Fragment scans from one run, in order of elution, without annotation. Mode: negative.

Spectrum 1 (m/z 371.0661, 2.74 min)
89.041[1.00],
149.009[0.12],
223.028[0.33],
281.016[0.11],
339.003[0.10],
371.065[0.13]

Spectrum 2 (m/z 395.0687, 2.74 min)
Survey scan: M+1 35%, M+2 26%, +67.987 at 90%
74.895[0.11],
186.216[0.09],
205.020[0.56],
247.031[1.00],
395.069[0.15]

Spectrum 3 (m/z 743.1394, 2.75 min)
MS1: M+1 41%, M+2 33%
89.042[0.67],
208.083[0.36],
490.999[1.00],
491.977[0.38],
496.398[0.39],
563.036[0.40],
653.102[0.42]

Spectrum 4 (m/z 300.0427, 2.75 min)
125.000[0.06],
126.839[0.06],
130.132[0.07],
149.009[0.11],
150.009[0.11],
151.005[0.08],
224.027[0.07],
267.961[0.07],
267.986[0.14],
283.995[1.00]

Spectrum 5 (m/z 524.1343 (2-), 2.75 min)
59.012[0.42],
61.987[0.41],
89.042[1.00],
90.041[0.21],
341.984[0.34],
342.984[0.69],
343.983[0.88],
374.066[0.37],
418.000[0.37],
434.027[0.70]

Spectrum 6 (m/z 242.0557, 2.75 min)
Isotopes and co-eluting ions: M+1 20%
91.021[0.04],
224.029[0.12],
225.025[0.07],
226.026[1.00]

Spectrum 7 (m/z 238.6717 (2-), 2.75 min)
91.021[0.11],
223.028[1.00]

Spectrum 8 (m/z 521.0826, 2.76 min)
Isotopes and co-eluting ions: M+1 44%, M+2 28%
59.012[0.24],
89.041[0.84],
281.016[0.17],
282.995[0.19],
299.026[0.15],
340.983[1.00],
371.066[0.67],
415.002[0.25],
431.032[0.41],
521.083[0.64]

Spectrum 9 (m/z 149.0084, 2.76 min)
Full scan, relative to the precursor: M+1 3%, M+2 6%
59.966[0.01],
74.989[0.07],
93.000[0.07],
149.008[1.00]

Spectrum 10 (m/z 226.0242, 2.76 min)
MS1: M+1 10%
74.989[0.02],
75.989[0.01],
76.986[0.01],
93.000[0.02],
93.999[0.01],
94.997[0.02],
150.008[0.02],
209.976[0.01],
209.995[0.02],
226.026[1.00]

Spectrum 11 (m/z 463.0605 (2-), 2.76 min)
89.041[0.90],
91.038[0.15],
281.016[0.12],
283.014[0.21],
341.002[0.18],
357.032[0.08],
371.066[0.19],
372.068[0.14],
373.064[1.00],
447.083[0.14]

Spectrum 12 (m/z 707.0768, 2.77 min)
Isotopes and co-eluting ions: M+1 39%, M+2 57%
62.964[0.11],
86.017[0.13],
123.056[0.14],
141.121[0.13],
291.024[0.13],
491.000[1.00]

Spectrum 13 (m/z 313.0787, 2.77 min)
74.989[0.14],
91.021[1.00],
93.000[0.10]

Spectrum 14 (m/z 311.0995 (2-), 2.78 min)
89.041[0.79],
103.894[0.08],
125.943[0.08],
149.008[0.13],
221.049[0.25],
223.028[0.16],
233.481[0.07],
279.037[0.29],
297.049[0.08],
311.100[1.00]

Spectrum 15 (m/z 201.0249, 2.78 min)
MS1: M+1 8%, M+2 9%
59.012[1.00],
157.035[0.05],
159.014[0.06],
201.025[0.10]

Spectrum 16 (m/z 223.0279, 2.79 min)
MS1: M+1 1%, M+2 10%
74.989[0.05],
93.000[0.02],
123.873[0.01],
149.009[0.03],
206.996[0.02],
212.021[0.01],
223.028[1.00]

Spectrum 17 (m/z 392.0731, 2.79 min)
159.061[0.15],
284.993[0.46],
285.993[0.50],
301.023[0.41],
302.025[1.00],
335.102[0.19]

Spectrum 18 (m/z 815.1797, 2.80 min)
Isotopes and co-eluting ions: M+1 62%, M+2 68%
89.041[1.00],
159.842[0.26],
185.209[0.25],
264.983[0.27],
490.999[0.83],
549.263[0.27],
549.612[0.25],
653.087[0.37],
691.898[0.27],
812.531[0.28]

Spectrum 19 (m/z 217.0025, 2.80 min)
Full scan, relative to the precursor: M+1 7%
59.012[1.00],
174.992[0.42],
217.003[0.19]

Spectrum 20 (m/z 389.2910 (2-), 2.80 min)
59.012[0.13],
208.976[0.37],
266.964[0.10],
282.995[0.65],
299.027[1.00],
300.028[0.04],
301.005[0.09],
373.046[0.05]

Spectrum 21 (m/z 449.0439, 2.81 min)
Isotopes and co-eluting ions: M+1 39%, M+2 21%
89.041[0.23],
239.937[0.10],
268.942[1.00],
290.002[0.10],
299.025[0.23],
340.984[0.18],
342.962[0.79],
358.991[0.66],
377.004[0.23],
449.041[0.82]

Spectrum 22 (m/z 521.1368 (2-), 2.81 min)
59.012[0.47],
89.041[0.84],
281.016[0.22],
282.996[0.25],
299.026[0.25],
340.983[0.95],
371.066[1.00],
398.970[0.17],
415.000[0.20],
431.033[0.52]

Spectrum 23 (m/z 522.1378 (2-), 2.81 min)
59.012[0.52],
89.041[1.00],
283.996[0.21],
300.028[0.16],
340.982[0.38],
341.983[0.78],
371.068[0.27],
372.067[0.97],
416.002[0.27],
432.034[0.50]

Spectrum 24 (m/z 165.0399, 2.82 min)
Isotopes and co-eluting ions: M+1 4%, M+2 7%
74.989[0.06],
91.021[0.04],
93.000[0.06],
149.008[1.00],
165.040[0.16]

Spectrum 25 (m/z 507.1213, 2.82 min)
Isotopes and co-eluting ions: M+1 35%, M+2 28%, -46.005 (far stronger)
89.041[0.48],
281.016[0.16],
282.997[0.07],
299.027[0.07],
339.005[0.12],
355.035[0.04],
371.066[1.00],
445.087[0.10],
461.117[0.11]

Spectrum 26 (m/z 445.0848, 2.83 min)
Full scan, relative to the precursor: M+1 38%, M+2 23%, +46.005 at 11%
89.041[1.00],
282.996[0.14],
339.004[0.08],
355.035[0.46],
357.014[0.06],
445.085[0.47]

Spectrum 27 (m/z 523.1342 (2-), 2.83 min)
59.012[0.58],
89.041[1.00],
284.992[0.16],
340.984[0.31],
341.983[0.20],
342.983[0.74],
372.068[0.15],
373.064[0.77],
416.999[0.24],
433.028[0.44]

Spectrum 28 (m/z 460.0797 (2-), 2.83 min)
89.041[0.80],
264.984[0.04],
281.016[0.29],
282.995[0.05],
339.002[0.14],
355.034[0.05],
371.018[0.06],
371.066[1.00],
445.084[0.08]

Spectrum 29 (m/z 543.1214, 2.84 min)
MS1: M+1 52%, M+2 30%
83.069[0.08],
89.041[0.61],
212.776[0.08],
224.119[0.08],
338.205[0.08],
339.005[0.12],
371.066[1.00],
444.879[0.09],
445.081[0.10],
461.116[0.16]

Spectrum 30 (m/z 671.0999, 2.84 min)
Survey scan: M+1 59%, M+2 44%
491.000[1.00]

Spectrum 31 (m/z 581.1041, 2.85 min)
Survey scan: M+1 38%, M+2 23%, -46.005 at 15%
59.012[0.58],
89.041[0.37],
241.028[0.15],
282.995[0.24],
299.026[1.00],
337.981[0.15],
340.983[0.62],
431.032[0.48],
490.998[0.99],
521.086[0.86]

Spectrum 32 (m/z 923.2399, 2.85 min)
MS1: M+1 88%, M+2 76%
89.041[0.41],
281.016[0.17],
282.995[0.07],
299.026[0.11],
339.003[0.10],
371.066[1.00],
445.085[0.12],
461.116[0.30]

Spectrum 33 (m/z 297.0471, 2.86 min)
149.008[0.72],
264.985[0.45],
281.016[0.23],
282.995[0.05],
297.047[1.00]

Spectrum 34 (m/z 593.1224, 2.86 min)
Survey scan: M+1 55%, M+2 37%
89.041[1.00],
163.061[0.06],
282.995[0.05],
340.982[0.24],
413.017[0.07],
415.001[0.09],
431.033[0.12],
593.121[0.35]

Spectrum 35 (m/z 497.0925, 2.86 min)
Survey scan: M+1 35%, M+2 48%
74.963[0.74],
112.087[0.73],
132.849[0.84],
141.072[0.86],
430.950[0.88],
445.374[1.00]

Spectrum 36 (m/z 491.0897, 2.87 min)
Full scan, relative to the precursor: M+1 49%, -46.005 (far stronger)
62.916[0.29],
117.104[0.32],
264.004[0.39],
266.717[0.44],
268.942[0.48],
342.962[0.63],
358.994[0.74],
449.045[1.00]

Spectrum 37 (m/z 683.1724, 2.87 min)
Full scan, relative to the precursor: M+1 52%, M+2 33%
73.086[0.09],
89.042[1.00],
115.910[0.10],
340.981[0.13],
399.273[0.13],
415.001[0.15],
593.123[0.78]

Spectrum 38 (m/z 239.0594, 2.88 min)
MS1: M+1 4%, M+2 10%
91.021[0.10],
223.028[1.00]

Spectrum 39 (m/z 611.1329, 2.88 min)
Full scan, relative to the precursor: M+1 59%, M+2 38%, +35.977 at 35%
89.041[0.26],
170.074[0.07],
282.996[0.11],
340.983[0.72],
342.960[0.14],
398.971[0.12],
415.003[0.20],
431.032[0.37],
449.045[0.07],
521.082[1.00]

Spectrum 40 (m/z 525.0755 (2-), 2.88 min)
59.012[0.83],
61.987[0.47],
89.041[1.00],
91.038[0.33],
284.995[0.29],
342.980[0.41],
344.977[0.59],
373.067[0.48],
375.064[0.83],
525.080[0.90]

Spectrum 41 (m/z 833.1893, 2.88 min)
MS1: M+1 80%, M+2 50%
89.041[0.89],
178.104[0.31],
224.862[0.26],
280.279[0.25],
340.982[0.36],
429.400[0.27],
490.999[1.00],
521.081[0.38],
572.835[0.28],
653.093[0.34]

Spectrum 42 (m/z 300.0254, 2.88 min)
59.012[0.08],
80.893[0.08],
208.977[0.11],
209.977[0.15],
267.039[0.10],
267.963[0.13],
283.995[1.00],
284.020[0.11]

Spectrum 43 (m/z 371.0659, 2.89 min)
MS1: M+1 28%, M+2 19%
89.041[1.00],
149.008[0.04],
223.028[0.09],
281.016[0.23],
282.995[0.05],
339.003[0.14],
371.066[0.24]

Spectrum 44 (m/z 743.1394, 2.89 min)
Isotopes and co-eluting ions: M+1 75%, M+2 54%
89.041[0.73],
490.999[1.00],
545.906[0.06],
563.041[0.17],
565.022[0.07],
576.689[0.06],
653.090[0.30],
664.064[0.06]

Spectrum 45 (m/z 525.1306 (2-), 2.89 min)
59.012[0.98],
61.987[0.46],
89.042[1.00],
91.038[0.49],
342.983[0.71],
343.980[0.44],
344.977[0.68],
373.065[0.57],
375.060[0.77],
435.031[0.66]

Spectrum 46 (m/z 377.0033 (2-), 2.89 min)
92.159[0.23],
173.549[0.20],
260.221[0.17],
268.943[0.94],
270.922[0.30],
286.954[0.64],
304.964[0.76],
342.963[0.41],
358.992[0.27],
377.002[1.00]

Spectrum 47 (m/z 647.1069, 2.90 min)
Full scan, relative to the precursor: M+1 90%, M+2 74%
96.131[0.23],
225.757[0.18],
306.046[0.25],
340.983[0.51],
521.084[1.00]

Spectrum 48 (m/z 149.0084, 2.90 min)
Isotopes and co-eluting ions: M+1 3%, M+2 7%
59.966[0.01],
74.989[0.07],
75.961[0.01],
93.000[0.06],
136.972[0.01],
149.008[1.00]

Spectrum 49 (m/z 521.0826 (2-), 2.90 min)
59.012[0.50],
89.041[1.00],
281.015[0.22],
282.995[0.34],
299.026[0.25],
340.983[0.95],
371.066[0.99],
415.001[0.25],
431.033[0.45],
521.082[0.65]

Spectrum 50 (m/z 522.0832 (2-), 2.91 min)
59.012[0.57],
89.041[1.00],
283.997[0.17],
340.983[0.41],
341.984[0.80],
371.067[0.28],
372.067[0.89],
416.001[0.25],
432.033[0.48],
522.083[0.73]

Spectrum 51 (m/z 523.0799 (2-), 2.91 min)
59.012[0.46],
89.041[1.00],
340.980[0.33],
341.983[0.16],
342.981[0.76],
372.068[0.14],
373.064[0.85],
416.997[0.22],
433.031[0.49],
523.081[0.89]

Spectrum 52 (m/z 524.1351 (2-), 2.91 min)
59.012[0.77],
61.987[0.41],
89.041[1.00],
341.981[0.25],
342.980[0.41],
343.981[0.84],
373.064[0.29],
374.063[0.63],
418.000[0.28],
434.028[0.50]

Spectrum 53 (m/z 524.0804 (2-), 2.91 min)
59.012[0.40],
61.987[0.34],
89.041[1.00],
341.986[0.25],
342.979[0.38],
343.982[0.69],
373.067[0.32],
374.065[0.72],
434.032[0.55],
524.081[0.84]

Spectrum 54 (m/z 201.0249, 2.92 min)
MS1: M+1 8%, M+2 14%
59.012[1.00],
157.035[0.06],
159.014[0.06],
201.025[0.12]

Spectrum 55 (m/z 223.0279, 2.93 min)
74.989[0.04],
93.000[0.03],
149.008[0.03],
206.997[0.02],
223.028[1.00]

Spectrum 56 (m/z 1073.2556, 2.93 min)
89.041[0.08],
168.958[0.07],
173.820[0.08],
340.984[0.22],
431.032[0.15],
521.085[1.00],
557.561[0.10],
698.784[0.08],
756.656[0.08],
815.681[0.09]

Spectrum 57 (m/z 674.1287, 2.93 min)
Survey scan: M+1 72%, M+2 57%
61.987[1.00],
84.107[0.05],
114.063[0.06],
265.117[0.05],
491.997[0.06],
492.999[0.16],
494.000[0.24]

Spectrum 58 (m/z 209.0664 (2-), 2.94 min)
149.008[1.00],
167.019[0.06]

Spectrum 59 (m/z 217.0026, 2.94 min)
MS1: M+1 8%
59.012[1.00],
132.981[0.04],
174.992[0.42],
217.003[0.14]

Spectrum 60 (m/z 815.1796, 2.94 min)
57.539[0.58],
65.655[0.57],
66.634[0.71],
88.174[0.65],
94.042[0.65],
441.272[0.76],
490.999[1.00]

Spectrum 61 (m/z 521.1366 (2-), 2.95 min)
59.012[0.11],
89.041[0.56],
282.995[0.24],
340.983[1.00],
342.961[0.10],
371.066[0.27],
398.969[0.17],
415.001[0.27],
431.033[0.47],
505.049[0.08]

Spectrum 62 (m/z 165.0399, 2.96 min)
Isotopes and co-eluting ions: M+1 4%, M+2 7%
74.989[0.07],
91.021[0.04],
93.000[0.05],
149.008[1.00],
165.040[0.15]

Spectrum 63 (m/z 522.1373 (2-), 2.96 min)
59.012[0.17],
89.041[0.64],
282.994[0.17],
283.994[0.17],
340.982[0.55],
341.983[1.00],
372.066[0.27],
399.972[0.18],
416.003[0.29],
432.033[0.65]

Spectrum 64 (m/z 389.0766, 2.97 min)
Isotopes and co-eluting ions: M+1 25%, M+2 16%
59.012[0.17],
149.009[0.08],
151.005[0.05],
165.040[0.07],
167.036[0.05],
208.976[0.34],
266.965[0.10],
282.995[0.63],
299.027[1.00],
301.006[0.13]

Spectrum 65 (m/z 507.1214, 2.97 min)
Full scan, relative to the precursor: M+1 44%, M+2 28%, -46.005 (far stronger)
74.921[0.07],
83.878[0.06],
89.041[0.55],
275.160[0.07],
281.017[0.15],
339.000[0.10],
371.066[1.00],
445.084[0.10],
461.116[0.12]

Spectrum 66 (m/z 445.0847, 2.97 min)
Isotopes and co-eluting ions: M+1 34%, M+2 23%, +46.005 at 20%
89.041[1.00],
282.996[0.14],
339.005[0.10],
355.035[0.40],
357.015[0.06],
445.085[0.37]

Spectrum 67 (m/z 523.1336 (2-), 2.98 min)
89.041[0.58],
282.995[0.10],
340.982[0.36],
341.982[0.34],
342.981[1.00],
344.960[0.10],
373.063[0.16],
400.969[0.16],
416.999[0.26],
433.031[0.52]

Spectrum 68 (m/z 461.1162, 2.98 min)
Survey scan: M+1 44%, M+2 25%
89.041[0.85],
281.016[0.27],
282.995[0.07],
339.003[0.14],
355.035[0.06],
371.066[1.00],
445.084[0.10]

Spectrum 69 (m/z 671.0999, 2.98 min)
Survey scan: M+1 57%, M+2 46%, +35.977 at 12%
491.000[1.00]

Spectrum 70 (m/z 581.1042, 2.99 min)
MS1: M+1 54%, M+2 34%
89.041[0.32],
282.995[0.15],
340.983[0.99],
342.962[0.14],
398.970[0.08],
414.999[0.17],
431.032[0.39],
490.996[0.31],
521.083[1.00],
566.716[0.08]

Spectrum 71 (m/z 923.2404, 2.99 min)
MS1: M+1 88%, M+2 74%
135.858[0.37],
371.066[1.00],
615.984[0.49],
875.577[0.48]

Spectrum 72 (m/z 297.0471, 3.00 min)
74.989[0.03],
149.008[0.78],
223.029[0.04],
264.985[0.43],
281.016[0.26],
282.994[0.08],
297.047[1.00]

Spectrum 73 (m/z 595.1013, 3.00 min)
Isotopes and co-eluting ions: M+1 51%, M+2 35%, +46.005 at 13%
79.099[0.09],
89.042[1.00],
112.142[0.10],
398.971[0.13],
415.001[0.47],
465.126[0.11],
498.251[0.12],
498.323[0.12],
505.050[0.61],
523.061[0.18]

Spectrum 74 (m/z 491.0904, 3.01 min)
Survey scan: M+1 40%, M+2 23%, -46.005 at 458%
268.944[0.65],
310.991[0.15],
340.983[0.13],
342.860[0.12],
342.961[0.74],
358.993[0.44],
377.003[0.32],
401.040[0.23],
449.043[1.00],
491.090[0.47]

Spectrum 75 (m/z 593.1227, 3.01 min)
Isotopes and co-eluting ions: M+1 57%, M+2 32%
89.041[1.00],
340.983[0.15],
396.990[0.10],
413.020[0.11],
593.124[0.32]

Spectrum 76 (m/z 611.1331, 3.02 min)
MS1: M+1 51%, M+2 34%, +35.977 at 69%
89.041[0.32],
282.995[0.11],
340.983[0.74],
342.962[0.05],
398.970[0.11],
415.001[0.17],
431.032[0.33],
449.042[0.06],
505.052[0.06],
521.083[1.00]

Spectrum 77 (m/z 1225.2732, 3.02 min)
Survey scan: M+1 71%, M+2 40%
340.983[0.27],
341.984[0.15],
350.737[0.09],
431.034[0.16],
521.083[1.00],
522.085[0.49],
523.080[0.61],
788.335[0.10],
1003.728[0.09],
1008.298[0.09]

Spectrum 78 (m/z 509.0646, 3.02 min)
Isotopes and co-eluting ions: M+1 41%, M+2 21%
63.972[0.17],
81.019[0.17],
107.095[0.16],
157.072[0.19],
268.943[0.66],
342.962[0.76],
358.992[0.50],
373.065[0.26],
389.852[0.21],
449.042[1.00]

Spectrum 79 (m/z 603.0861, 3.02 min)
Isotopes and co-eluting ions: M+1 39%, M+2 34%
89.041[0.56],
125.088[0.49],
215.052[0.48],
311.662[0.54],
319.320[0.47],
321.163[0.50],
340.982[0.53],
521.082[1.00]

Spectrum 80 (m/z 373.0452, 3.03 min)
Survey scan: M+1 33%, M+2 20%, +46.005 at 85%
74.989[0.16],
89.042[0.31],
91.021[1.00],
93.000[0.16],
208.976[0.15],
225.008[0.38],
282.995[0.99],
357.014[0.59],
358.996[0.16],
373.046[0.56]

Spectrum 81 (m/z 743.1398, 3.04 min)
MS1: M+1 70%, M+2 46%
72.106[0.15],
89.041[0.71],
100.881[0.14],
113.096[0.15],
190.243[0.15],
270.251[0.19],
490.997[1.00],
563.037[0.18],
653.093[0.40],
722.149[0.17]

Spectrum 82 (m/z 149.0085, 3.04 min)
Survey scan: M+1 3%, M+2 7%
59.966[0.01],
74.989[0.06],
93.000[0.06],
136.971[0.01],
149.008[1.00]

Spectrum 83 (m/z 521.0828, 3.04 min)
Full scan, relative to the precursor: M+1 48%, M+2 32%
89.041[0.36],
282.996[0.17],
340.983[1.00],
342.963[0.09],
398.968[0.16],
415.002[0.23],
431.032[0.38],
449.043[0.06],
505.054[0.06],
521.083[0.53]

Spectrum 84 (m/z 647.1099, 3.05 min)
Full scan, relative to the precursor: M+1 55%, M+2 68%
52.942[0.10],
89.041[0.17],
91.018[0.10],
340.983[0.48],
384.409[0.12],
398.959[0.13],
431.034[0.22],
440.807[0.11],
521.082[1.00]

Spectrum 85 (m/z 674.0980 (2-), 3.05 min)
61.987[1.00],
107.994[0.05],
228.465[0.04],
491.999[0.13],
492.998[0.26],
493.996[0.40],
597.432[0.04],
700.948[0.05]

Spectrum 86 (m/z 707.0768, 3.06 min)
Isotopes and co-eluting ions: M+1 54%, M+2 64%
86.968[0.07],
90.921[0.07],
106.040[0.07],
247.225[0.08],
290.822[0.08],
388.175[0.08],
490.999[1.00],
570.553[0.08]

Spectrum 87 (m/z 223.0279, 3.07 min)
74.989[0.05],
77.065[0.01],
93.000[0.03],
149.009[0.04],
206.998[0.02],
223.028[1.00]

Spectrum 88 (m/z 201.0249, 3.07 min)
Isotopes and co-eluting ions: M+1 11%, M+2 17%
59.012[1.00],
157.035[0.06],
159.014[0.07],
201.025[0.14]

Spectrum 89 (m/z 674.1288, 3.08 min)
61.987[1.00],
108.957[0.06],
179.171[0.07],
453.441[0.07],
490.995[0.09],
492.000[0.19],
492.996[0.28],
493.998[0.57],
644.545[0.07]

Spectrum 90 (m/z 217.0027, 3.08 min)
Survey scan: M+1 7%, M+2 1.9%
59.012[1.00],
174.992[0.44],
217.002[0.19]

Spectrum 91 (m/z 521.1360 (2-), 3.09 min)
89.041[0.46],
282.994[0.16],
340.983[1.00],
342.962[0.13],
371.067[0.06],
398.971[0.15],
415.001[0.29],
431.032[0.48],
449.042[0.06],
505.053[0.06]

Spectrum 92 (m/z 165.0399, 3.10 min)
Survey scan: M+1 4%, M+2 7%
74.989[0.05],
91.021[0.04],
93.000[0.07],
149.008[1.00],
165.040[0.15]

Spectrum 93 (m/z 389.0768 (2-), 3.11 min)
59.012[0.69],
117.954[0.09],
149.008[0.12],
165.040[0.09],
208.976[0.41],
225.419[0.09],
266.965[0.10],
277.386[0.09],
282.995[0.71],
299.026[1.00]

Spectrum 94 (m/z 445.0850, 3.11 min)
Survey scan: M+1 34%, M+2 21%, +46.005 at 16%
72.095[0.06],
89.041[1.00],
100.098[0.07],
182.172[0.08],
282.995[0.11],
319.758[0.08],
355.034[0.38],
357.011[0.07],
445.086[0.35]

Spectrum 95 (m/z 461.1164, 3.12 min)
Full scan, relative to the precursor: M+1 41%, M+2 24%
89.041[0.84],
281.016[0.29],
282.996[0.07],
339.003[0.14],
355.035[0.04],
371.066[1.00],
445.086[0.10]

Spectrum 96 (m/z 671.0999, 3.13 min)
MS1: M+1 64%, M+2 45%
491.000[1.00]

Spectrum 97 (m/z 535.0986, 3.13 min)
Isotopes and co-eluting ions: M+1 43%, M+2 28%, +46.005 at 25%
78.962[0.10],
89.041[1.00],
278.214[0.13],
359.305[0.12],
432.355[0.12],
535.100[0.32]

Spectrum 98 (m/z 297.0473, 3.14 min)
149.008[0.70],
264.984[0.34],
281.015[0.25],
297.047[1.00]

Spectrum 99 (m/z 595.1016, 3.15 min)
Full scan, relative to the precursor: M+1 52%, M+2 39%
89.041[0.83],
179.854[0.09],
340.983[0.11],
415.002[0.88],
431.281[0.11],
505.052[1.00],
578.381[0.11]

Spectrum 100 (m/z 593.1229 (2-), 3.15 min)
89.041[1.00],
152.178[0.10],
178.177[0.10],
205.525[0.09],
278.313[0.10],
278.743[0.10],
315.306[0.10],
340.980[0.12],
470.802[0.12],
593.122[0.29]

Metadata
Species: Homo sapiens
Mass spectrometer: Thermo Scientific Q Exactive Orbitrap
Study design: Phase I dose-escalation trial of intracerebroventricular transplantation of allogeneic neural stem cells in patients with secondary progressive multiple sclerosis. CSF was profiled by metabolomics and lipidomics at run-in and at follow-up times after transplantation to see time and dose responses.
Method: lipidomics negative mode
Treatment: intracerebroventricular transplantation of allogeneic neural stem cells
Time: run-in start (before transplantation)
Material: cerebrospinal fluid
Clinical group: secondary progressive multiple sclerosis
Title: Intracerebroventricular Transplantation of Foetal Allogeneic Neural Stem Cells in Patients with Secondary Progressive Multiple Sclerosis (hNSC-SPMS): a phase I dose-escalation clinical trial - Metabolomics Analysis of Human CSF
